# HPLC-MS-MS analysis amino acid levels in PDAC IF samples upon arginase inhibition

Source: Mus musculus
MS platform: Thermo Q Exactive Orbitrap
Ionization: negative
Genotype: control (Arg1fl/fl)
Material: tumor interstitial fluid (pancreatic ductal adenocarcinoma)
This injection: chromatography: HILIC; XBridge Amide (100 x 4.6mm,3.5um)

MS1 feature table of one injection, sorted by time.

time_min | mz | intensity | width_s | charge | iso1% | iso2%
11.83 | 89.0146 | 4.4e4 | 7 | - | - | -
11.83 | 60.0199 | 3.3e4 | 18 | - | - | -
11.83 | 214.0233 | 3.1e4 | 27 | - | - | -
11.83 | 74.0330 | 1.6e4 | 80 | - | - | -
11.85 | 220.0965 | 6.3e5 | 28 | 1 | 2 | -
11.85 | 236.0705 | 4.9e5 | 31 | - | - | -
11.85 | 137.0965 | 4.6e5 | 28 | - | - | -
11.85 | 234.0813 | 1.8e5 | 31 | - | - | -
11.85 | 312.0589 | 1.3e5 | 27 | - | - | -
11.85 | 189.1245 | 1.1e5 | 22 | - | - | -
11.85 | 154.0623 | 7.8e4 | 45 | - | - | -
11.85 | 212.0260 | 7.6e4 | 33 | - | - | -
11.85 | 132.0305 | 6.0e4 | 52 | - | - | -
11.85 | 209.0302 | 5.7e4 | 48 | - | - | -
11.85 | 321.1597 | 5.4e4 | 27 | - | - | -
11.85 | 318.0739 | 5.0e4 | 25 | - | - | -
11.85 | 85.0082 | 4.0e4 | 30 | - | - | -
11.85 | 121.0314 | 3.2e4 | 10 | - | - | -
11.85 | 302.0999 | 3.1e4 | 28 | - | - | -
11.85 | 133.0091 | 3.0e4 | 47 | - | - | -
11.85 | 132.0797 | 2.5e4 | 24 | - | - | -
11.85 | 274.0262 | 2.5e4 | 33 | - | - | -
11.85 | 136.0932 | 2.2e4 | 25 | - | - | -
11.85 | 133.0102 | 2.0e4 | 40 | - | - | -
11.85 | 296.0827 | 1.9e4 | 30 | - | - | -
11.85 | 186.1137 | 1.8e4 | 95 | - | - | -
11.85 | 176.9360 | 1.7e4 | 13 | - | - | -
11.85 | 227.0706 | 1.6e4 | 21 | - | - | -
11.85 | 381.1795 | 1.6e4 | 13 | - | - | -
11.88 | 138.1367 | 1.6e5 | 15 | - | - | -
11.88 | 138.1007 | 1.4e5 | 27 | - | - | -
11.88 | 138.2637 | 1.1e5 | 12 | - | - | -
11.88 | 89.1128 | 6.1e4 | 13 | - | - | -
11.88 | 146.0458 | 6.1e4 | 62 | - | - | -
11.88 | 136.0870 | 2.6e4 | 36 | - | - | -
11.88 | 294.0292 | 1.6e4 | 34 | - | - | -
11.90 | 174.0410 | 1.5e4 | 48 | - | - | -
11.90 | 87.0203 | 1.5e4 | 28 | - | - | -
11.92 | 138.0884 | 3.1e5 | 19 | - | - | -
11.92 | 138.0493 | 1.3e5 | 16 | - | - | -
11.92 | 138.1131 | 7.5e4 | 19 | - | - | -
11.92 | 137.3415 | 2.8e4 | 15 | - | - | -
11.92 | 257.1144 | 1.9e4 | 36 | - | - | -
11.92 | 336.0955 | 1.6e4 | 21 | - | - | -
11.95 | 315.0416 | 2.2e5 | 156 | 1 | 10 | -
11.95 | 138.1385 | 8.0e4 | 30 | - | - | -
11.95 | 138.0764 | 4.4e4 | 18 | - | - | -
11.95 | 61.0201 | 3.5e4 | 24 | - | - | -
11.95 | 125.9003 | 3.1e4 | 44 | - | - | -
11.95 | 138.8520 | 3.1e4 | 19 | - | - | -
11.95 | 155.0464 | 2.5e4 | 76 | - | - | -
11.95 | 258.0522 | 2.3e4 | 27 | - | - | -
11.95 | 307.1513 | 2.3e4 | 25 | - | - | -
11.95 | 131.0463 | 1.7e4 | 40 | - | - | -
11.95 | 304.1878 | 1.5e4 | 13 | - | - | -
11.97 | 98.9718 | 5.0e5 | 6 | - | - | -
11.97 | 117.0194 | 3.5e5 | 195 | - | - | -
11.97 | 120.0699 | 2.4e5 | 115 | - | - | -
11.97 | 306.1809 | 1.9e4 | 18 | - | - | -
12.00 | 135.0300 | 7.3e4 | 10 | - | - | -
12.00 | 219.0891 | 4.7e4 | 31 | - | - | -
12.00 | 125.8999 | 2.6e4 | 33 | - | - | -
12.00 | 219.0309 | 1.8e4 | 30 | - | - | -
12.00 | 96.0092 | 1.5e4 | 60 | - | - | -
12.00 | 115.0209 | 1.5e4 | 30 | - | - | -
12.02 | 170.9024 | 2.2e4 | 73 | - | - | -
12.05 | 138.1108 | 5.9e4 | 8 | - | - | -
12.05 | 241.0862 | 4.3e4 | 21 | - | - | -
12.05 | 173.1045 | 3.8e4 | 32 | - | - | -
12.05 | 121.0137 | 2.4e4 | 18 | - | - | -
12.05 | 322.1551 | 1.9e4 | 22 | - | - | -
12.05 | 155.0082 | 1.6e4 | 10 | - | - | -
12.07 | 152.1092 | 1.6e5 | 25 | - | - | -
12.07 | 182.1094 | 9.5e4 | 30 | - | - | -
12.07 | 227.1013 | 9.1e4 | 31 | - | - | -
12.07 | 146.0957 | 5.3e4 | 24 | - | - | -
12.07 | 319.0637 | 3.5e4 | 27 | - | - | -
12.07 | 203.0568 | 3.1e4 | 41 | - | - | -
12.07 | 185.0457 | 2.3e4 | 15 | - | - | -
12.07 | 165.0891 | 1.8e4 | 21 | - | - | -
12.07 | 221.0864 | 1.7e4 | 36 | - | - | -
12.10 | 241.0713 | 2.9e4 | 33 | - | - | -
12.10 | 88.9374 | 2.5e4 | 24 | - | - | -
12.10 | 89.0369 | 2.5e4 | 13 | - | - | -
12.10 | 145.2818 | 2.3e4 | 15 | - | - | -
12.10 | 249.1004 | 2.1e4 | 21 | - | - | -
12.10 | 126.0198 | 1.8e4 | 40 | - | - | -
12.10 | 161.0932 | 1.6e4 | 15 | - | - | -
12.12 | 74.0249 | 4.5e5 | 27 | 1 | 3 | -
12.12 | 145.1043 | 6.3e4 | 25 | - | - | -
12.12 | 88.8490 | 4.5e4 | 13 | - | - | -
12.12 | 89.2003 | 4.5e4 | 18 | - | - | -
12.12 | 75.0219 | 2.1e4 | 53 | - | - | -
12.12 | 88.6344 | 1.7e4 | 12 | - | - | -
12.12 | 89.4173 | 1.5e4 | 21 | - | - | -
12.15 | 114.0561 | 6.6e5 | 48 | - | - | -
12.15 | 135.0299 | 5.9e4 | 6 | - | - | -
12.15 | 138.0508 | 5.7e4 | 10 | - | - | -
12.15 | 145.1032 | 5.4e4 | 28 | - | - | -
12.15 | 145.0927 | 5.3e4 | 28 | - | - | -
